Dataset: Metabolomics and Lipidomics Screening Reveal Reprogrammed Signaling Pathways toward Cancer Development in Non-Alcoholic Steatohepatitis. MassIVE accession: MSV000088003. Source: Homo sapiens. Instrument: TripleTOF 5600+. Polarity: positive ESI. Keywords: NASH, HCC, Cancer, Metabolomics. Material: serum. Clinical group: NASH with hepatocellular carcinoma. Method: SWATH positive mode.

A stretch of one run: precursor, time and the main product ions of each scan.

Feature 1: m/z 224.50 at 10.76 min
73.0645 <21>
111.1157 <17>
129.0678 <24>
131.0836 <17>
133.0983 <18>
140.9990 <17>
149.0238 <100>
159.0659 <29>
165.0563 <17>
175.1105 <21>
177.0555 <24>
185.1188 <21>
205.1600 <52>
214.0909 <18>
217.1114 <24>
219.1789 <17>
220.1812 <23>
221.1144 <24>

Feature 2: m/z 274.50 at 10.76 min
57.0705 <5>
85.0284 <5>
107.0716 <5>
121.0294 <5>
121.1009 <2>
122.0609 <3>
136.0756 <19>
137.0767 <4>
149.0233 <100>
150.0273 <16>
161.0959 <3>
201.0477 <3>
205.0725 <23>
206.0778 <3>
207.0933 <2>
220.0619 <3>
235.1714 <2>
254.1767 <5>

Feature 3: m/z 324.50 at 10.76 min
85.0279 <17>
232.0527 <34>
241.0539 <22>
243.0630 <28>
283.1105 <18>
285.0866 <16>
287.0568 <64>
288.0639 <18>
289.0565 <19>
300.2182 <36>
301.1357 <33>
301.2175 <16>
305.0698 <100>
306.0735 <23>
307.0672 <35>
310.2059 <40>
315.1337 <34>
321.1315 <21>

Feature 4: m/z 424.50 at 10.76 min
112.8948 <24>
133.0869 <22>
185.1177 <100>
203.1278 <26>
207.0333 <24>
221.0829 <44>
271.0650 <33>
297.2397 <32>
315.2534 <43>
401.1779 <49>
403.1799 <32>
407.2035 <30>
408.2100 <29>
409.1795 <25>
412.1753 <22>
417.1520 <59>
419.1972 <37>
421.1534 <23>

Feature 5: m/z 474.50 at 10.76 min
147.0652 <22>
221.0852 <19>
281.0539 <15>
295.1038 <17>
341.0178 <100>
342.0204 <37>
369.1229 <32>
429.0874 <57>
430.0927 <34>
431.0891 <21>
445.1180 <75>
446.1232 <33>
447.1258 <37>
454.2378 <18>
459.1696 <19>
459.2852 <22>
461.2346 <23>
462.1496 <31>

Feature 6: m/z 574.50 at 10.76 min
343.1658 <100>
344.1695 <30>
345.1757 <9>
466.2334 <16>
467.2386 <13>
468.2487 <10>
551.2622 <9>
555.2769 <10>
557.4503 <12>
559.4700 <22>
560.4708 <12>
561.4221 <11>
561.4856 <13>
564.3505 <15>
566.1700 <10>
567.2724 <9>
569.3127 <11>
571.2763 <12>

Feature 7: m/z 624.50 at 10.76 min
221.0850 <17>
281.0535 <13>
355.0681 <52>
356.0650 <20>
357.0645 <14>
603.2891 <11>
609.2822 <20>
610.1825 <100>
611.1872 <43>
611.2906 <16>
612.1772 <56>
613.1801 <16>
613.3050 <16>
615.3209 <11>
615.4337 <11>
617.4733 <17>
619.4896 <16>
621.3130 <10>

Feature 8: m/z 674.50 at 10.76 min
341.0142 <33>
429.0936 <54>
431.0837 <31>
651.2711 <42>
651.4007 <29>
653.3231 <100>
654.3818 <36>
655.3295 <72>
657.2256 <83>
657.3289 <43>
660.3574 <35>
662.3795 <37>
663.3983 <55>
665.3243 <74>
666.2890 <47>
669.2747 <42>
669.3275 <47>
671.3083 <38>

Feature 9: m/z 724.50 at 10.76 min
177.0870 <54>
645.3442 <49>
698.7869 <40>
699.7845 <62>
700.2757 <38>
701.3683 <100>
702.3170 <35>
702.3799 <37>
703.3429 <91>
705.4155 <34>
711.3623 <41>
714.3387 <52>
716.3961 <41>
717.3508 <34>
718.3289 <53>
719.3304 <46>
720.3828 <38>
721.3531 <55>

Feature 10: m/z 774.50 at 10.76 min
752.2997 <56>
752.8340 <65>
756.4503 <41>
757.3448 <57>
758.2282 <59>
758.3862 <52>
759.2309 <100>
759.3564 <66>
760.2205 <69>
761.2173 <41>
761.4120 <84>
762.2299 <36>
762.3621 <55>
765.3755 <45>
769.4106 <40>
770.3664 <66>
771.4013 <61>
772.2927 <35>

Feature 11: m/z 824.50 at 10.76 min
800.3334 <41>
801.3830 <100>
803.2955 <41>
805.4077 <63>
806.3982 <37>
809.4178 <34>
813.3972 <47>
815.3911 <48>
816.1083 <39>
816.5145 <44>
817.3988 <62>
817.4728 <40>
818.2879 <43>
818.4729 <44>
819.4474 <33>
820.3821 <36>
821.3607 <41>
824.4907 <44>

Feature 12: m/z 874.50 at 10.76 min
852.4818 <36>
853.5115 <28>
854.5080 <31>
856.5455 <36>
857.3204 <24>
857.4197 <41>
857.8309 <24>
859.4378 <31>
860.5370 <25>
860.9324 <27>
861.4457 <100>
862.4572 <48>
863.3557 <35>
863.5132 <32>
865.2988 <24>
865.4880 <26>
865.7160 <30>
867.5261 <52>

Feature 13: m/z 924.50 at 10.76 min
901.5453 <13>
902.4282 <13>
905.1568 <15>
905.4616 <100>
906.4775 <35>
907.2740 <13>
907.4676 <14>
908.4976 <14>
909.2942 <15>
914.3409 <15>
915.7603 <21>
916.5654 <16>
916.9763 <17>
917.5240 <15>
919.4652 <16>
920.4719 <14>
921.4982 <22>
922.5187 <27>

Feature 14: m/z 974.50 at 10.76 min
951.4982 <60>
956.5931 <34>
957.1734 <47>
958.0438 <32>
958.5582 <46>
960.3790 <33>
964.0970 <40>
965.4425 <34>
965.5552 <100>
966.1099 <30>
966.5158 <44>
967.1548 <30>
968.5853 <33>
969.4469 <48>
970.9865 <30>
971.3273 <30>
971.5562 <38>
972.5895 <72>

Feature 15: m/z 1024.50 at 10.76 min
1001.7310 <20>
1004.4969 <27>
1009.5538 <100>
1010.5687 <75>
1011.5629 <39>
1012.5935 <30>
1014.0643 <26>
1014.4337 <20>
1014.5559 <22>
1015.3773 <38>
1017.5009 <29>
1019.6318 <20>
1019.9068 <21>
1020.1290 <21>
1020.5569 <23>
1021.5247 <21>
1021.6297 <20>
1022.5363 <20>

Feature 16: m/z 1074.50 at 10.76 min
1051.6044 <31>
1052.4799 <29>
1053.6058 <100>
1054.4209 <40>
1054.5906 <80>
1055.4215 <28>
1055.5862 <39>
1056.5958 <46>
1057.4963 <31>
1059.6643 <31>
1060.2568 <29>
1060.5947 <29>
1061.4973 <41>
1061.8995 <25>
1062.4683 <29>
1064.4885 <28>
1065.5203 <26>
1069.6268 <31>

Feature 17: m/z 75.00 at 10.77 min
51.0222 <6>
53.0010 <18>
53.0381 <8>
55.0530 <9>
58.0267 <4>
58.0597 <4>
59.0481 <100>
60.0507 <11>
60.0778 <7>
61.0290 <6>
61.0385 <11>
65.0345 <7>
69.0424 <21>
70.0393 <3>
70.0629 <8>
72.0811 <11>
72.9407 <3>
73.0613 <9>

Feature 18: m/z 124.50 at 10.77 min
55.0544 <15>
58.0644 <50>
59.0478 <57>
59.0706 <20>
61.0654 <15>
65.0367 <29>
67.0539 <17>
69.0682 <14>
70.0636 <21>
72.0789 <31>
73.0631 <29>
77.0380 <17>
84.0430 <13>
93.0533 <14>
94.0387 <14>
107.0711 <19>
118.0838 <100>
121.0254 <24>

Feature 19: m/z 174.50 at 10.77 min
57.0684 <28>
73.0655 <44>
84.9598 <27>
91.0547 <39>
93.0688 <30>
103.0423 <27>
107.0849 <32>
115.0551 <38>
117.0702 <31>
120.0815 <64>
135.0456 <34>
135.1016 <49>
136.0790 <28>
149.0246 <100>
159.0842 <32>
162.1138 <93>
163.0420 <43>
163.1183 <37>

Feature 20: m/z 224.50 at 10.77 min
69.0703 <18>
91.0544 <21>
129.0695 <25>
139.1112 <24>
145.1005 <23>
146.0650 <22>
149.0254 <60>
155.0695 <19>
159.0673 <21>
165.0591 <29>
179.0711 <18>
185.1189 <34>
203.0632 <20>
205.1609 <100>
211.1148 <18>
217.1091 <22>
219.1717 <20>
220.1839 <27>

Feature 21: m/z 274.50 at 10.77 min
57.0692 <3>
107.0719 <3>
121.0267 <4>
122.0606 <3>
136.0745 <31>
137.0770 <5>
149.0224 <100>
150.0263 <9>
205.0720 <46>
206.0757 <6>
220.0576 <5>
251.1994 <3>
254.1777 <6>
255.1801 <3>
257.0827 <2>
258.1129 <3>
263.1704 <2>
271.1917 <3>

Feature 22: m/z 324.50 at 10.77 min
85.0288 <20>
201.0485 <19>
216.0565 <20>
232.0502 <34>
241.0525 <43>
243.0627 <44>
255.1130 <19>
283.1083 <22>
287.0588 <90>
288.0637 <26>
289.0571 <28>
300.2158 <41>
301.1223 <34>
305.0682 <100>
306.0735 <25>
307.0660 <37>
310.2032 <34>
315.1332 <37>

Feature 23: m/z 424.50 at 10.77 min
112.8952 <35>
133.0879 <38>
149.0263 <36>
185.1189 <63>
207.0352 <47>
295.1061 <38>
299.1405 <37>
339.1896 <35>
341.0215 <37>
401.1790 <100>
402.1880 <35>
403.1602 <41>
407.1878 <42>
408.2887 <33>
409.1834 <64>
415.2532 <36>
417.1563 <65>
421.1853 <38>

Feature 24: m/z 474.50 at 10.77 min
147.0675 <29>
221.0855 <31>
295.1056 <31>
314.1778 <28>
341.0222 <88>
342.0250 <43>
369.1262 <34>
429.0934 <67>
445.1212 <100>
446.1224 <33>
447.1245 <36>
451.2090 <32>
453.2121 <42>
459.1768 <26>
460.2487 <58>
461.2496 <31>
465.2331 <24>
471.1609 <25>

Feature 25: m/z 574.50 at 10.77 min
343.1648 <100>
344.1692 <34>
345.1713 <11>
466.2314 <17>
467.2380 <10>
468.2472 <8>
551.2505 <9>
556.2907 <9>
557.4601 <8>
559.4779 <25>
560.3045 <11>
561.2551 <8>
561.4962 <8>
562.4929 <8>
564.3782 <8>
565.3390 <10>
568.2764 <8>
570.3348 <10>

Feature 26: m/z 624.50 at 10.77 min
221.0846 <23>
355.0709 <65>
356.0697 <21>
357.0709 <13>
609.2678 <16>
610.1855 <100>
611.1882 <65>
611.2896 <20>
612.1801 <55>
613.1821 <17>
613.3117 <22>
613.4177 <22>
615.4528 <27>
617.4801 <38>
618.4822 <14>
619.2834 <18>
619.4940 <33>
620.4999 <18>

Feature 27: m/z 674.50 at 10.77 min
177.0871 <41>
221.0873 <43>
341.0196 <78>
429.0836 <84>
464.2750 <39>
651.3029 <55>
652.4055 <72>
653.3205 <100>
655.2722 <51>
657.3573 <85>
661.3789 <47>
663.3867 <43>
664.3113 <47>
664.4097 <41>
665.3277 <49>
667.2829 <54>
671.2947 <45>
672.3469 <45>

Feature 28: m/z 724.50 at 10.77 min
177.0893 <86>
608.1443 <60>
610.1390 <55>
645.3387 <57>
698.7896 <83>
699.2941 <71>
699.7778 <95>
701.3796 <88>
702.2602 <57>
707.3238 <57>
708.4178 <88>
710.2861 <86>
711.3543 <57>
712.2796 <100>
713.3418 <81>
714.2874 <57>
715.3116 <69>
717.3582 <99>

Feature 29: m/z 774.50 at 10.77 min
751.4634 <45>
752.4646 <45>
753.3705 <48>
755.3380 <65>
757.3748 <100>
758.2191 <85>
759.2806 <67>
760.2234 <55>
761.3868 <73>
763.4647 <59>
764.4143 <76>
765.3784 <83>
766.1072 <42>
767.3627 <61>
767.4449 <48>
769.3710 <73>
770.3574 <57>
771.3877 <78>

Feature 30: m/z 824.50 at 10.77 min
801.4157 <100>
802.3221 <29>
803.3690 <34>
804.3889 <26>
805.4916 <31>
808.3806 <34>
808.4344 <25>
809.3743 <67>
810.2808 <27>
810.4318 <47>
811.3661 <45>
812.5445 <45>
814.4575 <40>
815.9494 <24>
816.3126 <26>
817.4189 <73>
818.4127 <37>
821.6513 <21>

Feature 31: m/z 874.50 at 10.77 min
731.3824 <39>
851.3690 <46>
852.2903 <58>
853.4119 <63>
855.3447 <42>
857.4073 <35>
859.3404 <31>
859.4456 <62>
860.4844 <54>
860.7361 <29>
861.3961 <38>
861.4595 <64>
862.4316 <100>
863.3673 <34>
865.5240 <35>
868.5014 <50>
871.3687 <43>
874.4953 <37>

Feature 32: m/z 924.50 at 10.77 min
901.3267 <15>
903.3794 <17>
904.5015 <28>
905.3558 <18>
905.4651 <100>
906.4922 <41>
907.3294 <21>
907.4611 <27>
908.5545 <23>
911.3672 <22>
913.7751 <16>
914.1628 <15>
914.5731 <16>
917.3707 <15>
919.4060 <26>
921.5126 <24>
922.0379 <19>
922.4854 <15>

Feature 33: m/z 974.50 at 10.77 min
950.5023 <47>
951.5243 <56>
952.2423 <51>
953.4959 <36>
954.9336 <36>
956.5936 <36>
957.4825 <36>
957.7802 <35>
961.1537 <35>
964.1168 <43>
965.5480 <100>
966.5269 <47>
967.1283 <38>
967.5543 <39>
968.4005 <35>
968.5930 <38>
969.5803 <43>
972.6027 <79>

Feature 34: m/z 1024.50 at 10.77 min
1003.4791 <21>
1004.3297 <21>
1004.4792 <22>
1005.5217 <22>
1009.5605 <100>
1010.5660 <64>
1011.5507 <20>
1012.5266 <21>
1013.9649 <21>
1014.5582 <27>
1016.3820 <24>
1016.6481 <33>
1018.6327 <23>
1019.5798 <20>
1020.3695 <27>
1021.4757 <19>
1022.3836 <50>
1022.5568 <25>

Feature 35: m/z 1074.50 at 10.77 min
1051.5233 <37>
1052.3409 <19>
1053.5759 <100>
1054.5889 <59>
1055.4498 <23>
1055.5972 <24>
1056.6011 <19>
1057.4015 <21>
1057.5857 <23>
1058.6234 <20>
1059.6439 <20>
1062.6635 <21>
1069.5808 <27>
1069.9775 <23>
1070.4994 <19>
1071.1698 <31>
1071.4963 <29>
1072.3966 <19>

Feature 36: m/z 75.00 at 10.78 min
51.0224 <6>
53.0022 <10>
53.0385 <9>
55.0524 <8>
56.0475 <3>
57.0579 <3>
58.0664 <5>
59.0493 <100>
60.0502 <6>
60.0834 <12>
61.0363 <19>
69.0435 <13>
70.0656 <4>
72.0449 <2>
72.0824 <4>

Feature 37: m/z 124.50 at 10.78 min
55.0541 <12>
58.0638 <77>
59.0478 <55>
59.0718 <31>
65.0382 <36>
70.0629 <39>
72.0800 <22>
73.0613 <47>
79.0540 <20>
91.0530 <20>
93.0584 <20>
103.0531 <13>
107.0697 <12>
108.0788 <21>
118.0845 <100>
121.0280 <33>
121.0940 <12>
122.0957 <19>

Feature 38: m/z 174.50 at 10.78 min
73.0651 <44>
103.0559 <28>
115.0553 <41>
120.0822 <25>
121.0976 <32>
133.0690 <26>
135.0460 <47>
135.1077 <27>
136.0756 <24>
143.0769 <34>
149.0244 <100>
159.0886 <37>
161.0688 <35>
162.1142 <58>
163.0418 <42>
163.1215 <46>
170.0931 <26>
171.1514 <45>

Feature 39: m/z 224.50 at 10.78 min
69.0699 <40>
73.0645 <26>
105.0698 <24>
119.0875 <26>
129.0712 <32>
131.0850 <29>
146.0615 <29>
149.0231 <94>
159.0659 <32>
165.0573 <22>
177.0544 <21>
177.1284 <34>
185.1172 <43>
203.0632 <68>
205.1590 <100>
217.1081 <34>
219.1750 <28>
220.1816 <42>

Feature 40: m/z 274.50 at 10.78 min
57.0694 <2>
107.0714 <6>
121.0271 <4>
122.0592 <5>
136.0744 <46>
137.0777 <6>
149.0225 <100>
150.0253 <8>
185.0624 <3>
190.0468 <4>
191.0673 <4>
201.0460 <3>
205.0716 <60>
206.0741 <9>
220.0577 <6>
223.0962 <2>
254.1767 <4>
255.1741 <3>

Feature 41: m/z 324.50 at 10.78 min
85.0270 <14>
208.0974 <15>
215.1195 <16>
216.0582 <16>
232.0497 <28>
241.0516 <43>
243.0603 <30>
283.1049 <17>
287.0572 <68>
288.0620 <16>
289.0583 <38>
300.2121 <31>
301.1251 <27>
305.0661 <100>
306.0717 <14>
307.0631 <22>
310.1986 <27>
315.1346 <40>

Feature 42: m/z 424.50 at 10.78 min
149.0248 <30>
177.1085 <30>
185.1194 <47>
221.0850 <40>
271.0666 <39>
295.1096 <52>
385.1646 <41>
401.1790 <82>
402.1877 <35>
403.1792 <43>
405.1628 <31>
410.2211 <43>
411.2501 <29>
415.2557 <72>
416.2619 <69>
417.1556 <100>
419.1948 <34>
419.4090 <30>

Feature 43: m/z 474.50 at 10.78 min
147.0670 <37>
221.0848 <32>
295.1012 <18>
314.1756 <18>
341.0215 <99>
342.0211 <32>
369.1201 <32>
429.0890 <52>
430.0884 <24>
431.0918 <23>
445.1189 <100>
446.1187 <30>
447.1193 <24>
459.1819 <26>
460.2425 <24>
462.1473 <29>
463.1628 <22>
469.2197 <17>

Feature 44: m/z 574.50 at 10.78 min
343.1647 <100>
344.1700 <34>
466.2368 <17>
467.2392 <16>
551.2294 <9>
553.2617 <9>
555.2741 <10>
556.2724 <9>
557.4464 <12>
559.4759 <24>
560.4830 <14>
561.4866 <19>
563.2759 <13>
564.3451 <15>
566.2557 <10>
569.2687 <9>
569.3917 <9>
571.2735 <10>

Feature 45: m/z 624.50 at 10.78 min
133.0886 <14>
221.0869 <17>
281.0607 <13>
355.0746 <50>
356.0735 <16>
608.3757 <14>
609.2725 <16>
610.1838 <100>
611.1871 <69>
612.1869 <43>
613.1812 <17>
613.3216 <21>
613.4237 <23>
615.3060 <20>
615.4468 <26>
617.4730 <46>
618.4752 <18>
619.4910 <23>

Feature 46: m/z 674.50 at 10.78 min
341.0250 <41>
355.0738 <46>
429.0924 <63>
651.2908 <56>
653.3174 <96>
654.3450 <62>
655.2912 <40>
657.2406 <100>
658.2413 <51>
659.3520 <54>
662.8506 <44>
663.3033 <42>
663.4180 <44>
664.3287 <71>
664.4561 <47>
665.2830 <40>
666.2717 <40>
669.3183 <84>

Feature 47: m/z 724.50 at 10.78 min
177.0892 <56>
421.0428 <49>
608.1308 <70>
645.3415 <72>
699.2928 <60>
699.7694 <71>
700.2720 <48>
701.3744 <84>
703.3263 <62>
708.4716 <58>
711.3177 <100>
714.3488 <81>
716.2997 <57>
716.4207 <45>
717.4271 <59>
718.2664 <51>
719.3835 <76>
721.3309 <46>

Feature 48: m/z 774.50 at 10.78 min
752.3318 <64>
752.4651 <57>
755.3705 <52>
759.2289 <89>
759.3157 <45>
759.3807 <44>
760.2299 <86>
760.4211 <100>
761.4185 <56>
762.4692 <51>
764.4157 <53>
765.3618 <82>
765.8853 <45>
766.2935 <63>
766.4130 <46>
770.3550 <42>
771.3641 <87>
772.3599 <67>

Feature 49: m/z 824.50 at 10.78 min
795.4913 <58>
801.3961 <86>
802.4459 <100>
803.0917 <51>
803.3224 <53>
803.3896 <83>
804.4202 <56>
806.3160 <51>
807.4539 <51>
809.3514 <63>
811.3616 <49>
813.3420 <63>
815.9979 <56>
817.4100 <80>
817.4671 <54>
818.4793 <72>
822.4789 <94>
824.4890 <57>

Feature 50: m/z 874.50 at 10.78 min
839.6985 <24>
851.4118 <24>
852.4510 <26>
853.1432 <18>
855.4197 <19>
856.5390 <22>
857.3871 <25>
860.4574 <19>
860.5270 <24>
860.7343 <30>
861.1173 <28>
861.4373 <100>
862.4472 <55>
865.5323 <26>
867.8190 <26>
869.5320 <22>
870.5483 <24>
872.5723 <19>

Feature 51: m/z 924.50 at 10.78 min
748.3765 <31>
901.5340 <32>
902.0948 <31>
904.9542 <25>
905.4572 <100>
906.2520 <27>
906.4732 <69>
907.2937 <36>
908.5147 <56>
912.5649 <61>
913.3519 <27>
914.4667 <45>
919.3102 <31>
919.4730 <69>
920.9438 <28>
921.4673 <27>
921.5497 <47>
921.9881 <47>

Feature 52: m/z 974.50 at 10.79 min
950.4859 <27>
950.5667 <30>
951.5178 <40>
952.5096 <28>
955.3823 <29>
957.4309 <32>
957.9687 <39>
958.5718 <30>
959.4377 <27>
961.3108 <30>
961.4492 <30>
963.4467 <27>
963.5062 <34>
964.4968 <45>
965.5301 <100>
971.5772 <26>
972.6069 <52>
974.4896 <28>

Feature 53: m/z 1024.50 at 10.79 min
1004.2032 <37>
1004.4270 <44>
1007.4292 <37>
1009.5225 <65>
1009.5790 <74>
1010.5059 <43>
1011.5595 <45>
1011.9320 <62>
1012.4294 <50>
1013.4362 <38>
1016.6280 <100>
1017.6466 <50>
1019.9686 <43>
1020.1396 <66>
1020.4694 <38>
1020.5289 <36>
1021.5800 <78>
1022.3444 <47>

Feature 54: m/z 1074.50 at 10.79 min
1047.6326 <17>
1051.5458 <16>
1053.5868 <100>
1054.5807 <38>
1055.4594 <17>
1055.5699 <15>
1056.0773 <15>
1058.2517 <18>
1060.3624 <17>
1060.6272 <15>
1063.1483 <16>
1063.2539 <15>
1064.5304 <18>
1065.0112 <18>
1066.7869 <17>
1067.5582 <21>
1069.1106 <19>
1070.3651 <15>

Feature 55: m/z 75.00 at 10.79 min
51.0230 <2>
53.0015 <15>
53.0396 <10>
55.0546 <5>
56.0515 <13>
58.0282 <10>
58.9907 <9>
59.0484 <100>
60.0506 <11>
61.0379 <15>
67.0394 <3>
67.0555 <3>
68.0515 <6>
69.0451 <15>
70.0653 <3>
72.0839 <5>

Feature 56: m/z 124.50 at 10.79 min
55.0528 <15>
58.0666 <46>
59.0494 <38>
59.0728 <11>
65.0380 <16>
70.0662 <21>
72.0812 <28>
73.0656 <30>
77.0384 <12>
107.0754 <12>
109.0125 <13>
109.0735 <12>
114.0759 <10>
117.0740 <12>
118.0880 <100>
120.0825 <14>
121.0302 <18>
122.0962 <17>

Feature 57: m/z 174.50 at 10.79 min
73.0665 <59>
93.0696 <29>
120.0813 <46>
129.0631 <29>
131.0812 <29>
135.0468 <27>
135.1033 <43>
145.0829 <25>
149.0246 <100>
151.1092 <27>
157.0898 <30>
161.0994 <28>
162.1134 <99>
163.0404 <50>
163.1202 <28>
164.1383 <24>
167.0998 <27>
171.1474 <26>

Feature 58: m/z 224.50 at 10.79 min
121.0267 <16>
125.0145 <32>
129.0684 <24>
131.0829 <16>
139.1107 <16>
141.0003 <22>
145.0998 <17>
149.0226 <62>
159.0658 <29>
165.0564 <29>
173.0806 <24>
185.1169 <41>
186.1160 <16>
188.0745 <19>
203.0605 <75>
204.0667 <18>
205.1573 <100>
220.1797 <38>

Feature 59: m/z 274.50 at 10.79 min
106.0659 <2>
107.0727 <9>
121.0275 <4>
122.0602 <7>
136.0751 <77>
137.0790 <11>
149.0235 <94>
150.0280 <8>
185.0675 <3>
190.0468 <3>
201.0462 <3>
205.0709 <100>
206.0736 <20>
220.0594 <12>
237.1475 <2>
251.2090 <2>
254.1757 <3>
255.1090 <3>

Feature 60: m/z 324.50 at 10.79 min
208.0991 <14>
209.1082 <12>
229.0498 <13>
232.0513 <26>
241.0535 <36>
243.0613 <40>
255.1134 <17>
283.1078 <19>
287.0592 <75>
288.0608 <21>
289.0554 <26>
300.2164 <26>
301.1147 <27>
305.0694 <100>
306.0737 <19>
307.0674 <33>
310.1985 <22>
315.1350 <42>

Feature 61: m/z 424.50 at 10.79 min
99.0436 <34>
112.8955 <44>
121.1039 <32>
149.0240 <37>
185.1178 <38>
207.0332 <43>
221.0847 <45>
295.1043 <31>
299.1379 <32>
341.0245 <33>
401.1805 <100>
406.1459 <33>
409.1738 <41>
409.2584 <29>
412.2796 <49>
413.2207 <30>
417.1554 <74>
421.1539 <41>

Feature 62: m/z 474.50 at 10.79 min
147.0640 <35>
207.0311 <22>
221.0854 <21>
341.0168 <97>
342.0143 <25>
343.0175 <22>
369.1243 <21>
429.0874 <56>
430.0881 <27>
431.0863 <24>
445.1191 <100>
446.1246 <40>
447.1176 <25>
451.1829 <21>
453.2090 <27>
459.1602 <22>
460.2516 <34>
465.2509 <23>

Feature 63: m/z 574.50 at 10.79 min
343.1642 <100>
344.1654 <34>
345.1830 <9>
466.2314 <9>
467.2380 <16>
551.2377 <21>
552.2524 <12>
555.2487 <12>
556.2756 <9>
557.4527 <20>
559.4719 <47>
560.4765 <9>
561.4876 <26>
563.2846 <9>
564.3475 <12>
565.2501 <23>
565.3489 <9>
569.2607 <11>

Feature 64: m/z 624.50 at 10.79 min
355.0729 <33>
356.0736 <14>
607.2595 <14>
609.2905 <18>
610.1864 <100>
611.1787 <66>
611.2844 <14>
612.1776 <56>
613.1850 <19>
613.2950 <13>
613.4192 <24>
614.2002 <15>
615.4473 <29>
616.4587 <13>
617.4713 <45>
619.2556 <14>
619.4954 <32>
620.4992 <16>

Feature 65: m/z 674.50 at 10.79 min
355.0746 <25>
366.1368 <24>
429.0866 <40>
653.3281 <61>
655.3004 <42>
656.3517 <33>
657.2319 <100>
657.3560 <28>
658.2476 <41>
659.2576 <30>
662.4012 <26>
664.4242 <31>
665.3241 <35>
667.2786 <32>
668.2293 <24>
669.3162 <84>
670.3141 <24>
671.3285 <39>

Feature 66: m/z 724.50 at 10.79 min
608.1277 <40>
609.1401 <47>
627.1369 <39>
698.7811 <40>
701.3790 <100>
702.3068 <43>
709.2942 <49>
710.3739 <42>
711.3097 <38>
713.3257 <38>
713.3730 <44>
714.2893 <52>
714.3677 <44>
718.3735 <38>
719.2343 <42>
719.3785 <42>
721.3411 <37>
722.4417 <39>

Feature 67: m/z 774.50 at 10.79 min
751.4703 <34>
752.3235 <39>
753.3137 <47>
757.3212 <50>
757.4102 <58>
758.2144 <100>
759.2153 <57>
759.3729 <41>
760.2192 <40>
760.3582 <30>
760.4329 <45>
761.4781 <49>
762.4198 <42>
765.3633 <35>
767.3394 <38>
768.2659 <32>
768.4917 <59>
769.3445 <45>

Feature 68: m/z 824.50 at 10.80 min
801.3773 <98>
801.4579 <62>
802.3976 <70>
807.3215 <60>
809.3965 <53>
811.4067 <58>
812.4512 <77>
813.3686 <100>
814.3846 <45>
815.4085 <47>
816.4130 <56>
817.4138 <94>
818.3450 <43>
818.4682 <52>
819.3012 <52>
819.4233 <62>
821.3939 <56>
822.3895 <43>

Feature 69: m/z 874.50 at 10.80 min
852.2704 <36>
852.4583 <55>
855.4136 <49>
856.4620 <37>
857.5386 <44>
860.3130 <34>
860.5265 <68>
861.4627 <100>
862.4819 <83>
863.7462 <37>
864.4196 <32>
865.2093 <32>
865.3804 <45>
867.5217 <45>
868.4996 <65>
870.3547 <32>
871.4470 <37>
872.4410 <54>

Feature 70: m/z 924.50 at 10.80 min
902.1459 <21>
902.3755 <23>
902.9575 <21>
904.5391 <23>
904.7822 <34>
905.4075 <27>
905.4838 <100>
906.4880 <57>
907.3849 <24>
907.5204 <25>
907.9833 <18>
908.5068 <24>
911.2546 <21>
911.5571 <18>
919.4038 <37>
921.0829 <18>
921.9828 <24>
922.4924 <22>

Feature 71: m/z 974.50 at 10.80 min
950.5132 <75>
951.3690 <39>
951.5097 <78>
955.5842 <49>
956.4266 <38>
959.3323 <45>
959.4749 <50>
961.4884 <56>
962.6096 <67>
963.4954 <51>
963.8390 <41>
964.1028 <42>
964.3672 <46>
964.5034 <45>
965.5078 <100>
967.5467 <67>
971.7886 <51>
972.5784 <90>

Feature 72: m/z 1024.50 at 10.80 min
994.5193 <23>
1002.4183 <23>
1009.5695 <100>
1010.5525 <60>
1011.5656 <37>
1012.5932 <24>
1013.3674 <25>
1014.5422 <29>
1015.6235 <27>
1016.3846 <33>
1017.6348 <34>
1018.8268 <24>
1019.9418 <28>
1020.1486 <24>
1022.3417 <28>
1022.5049 <26>
1022.5884 <33>
1022.7438 <26>

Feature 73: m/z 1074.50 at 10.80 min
657.2537 <22>
1044.3083 <23>
1050.5405 <25>
1052.5271 <25>
1053.5747 <100>
1054.5884 <46>
1055.0332 <23>
1055.4425 <38>
1055.5775 <33>
1062.4200 <29>
1062.6881 <22>
1062.9520 <22>
1063.1599 <25>
1063.4940 <22>
1068.5698 <23>
1069.5994 <23>
1070.1206 <27>
1071.5712 <28>

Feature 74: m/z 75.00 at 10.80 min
51.0230 <3>
53.0029 <11>
55.0543 <5>
59.0496 <100>
60.0529 <12>
60.0784 <4>
61.0336 <9>
67.0544 <8>
69.0453 <12>
70.0665 <3>
72.0457 <4>
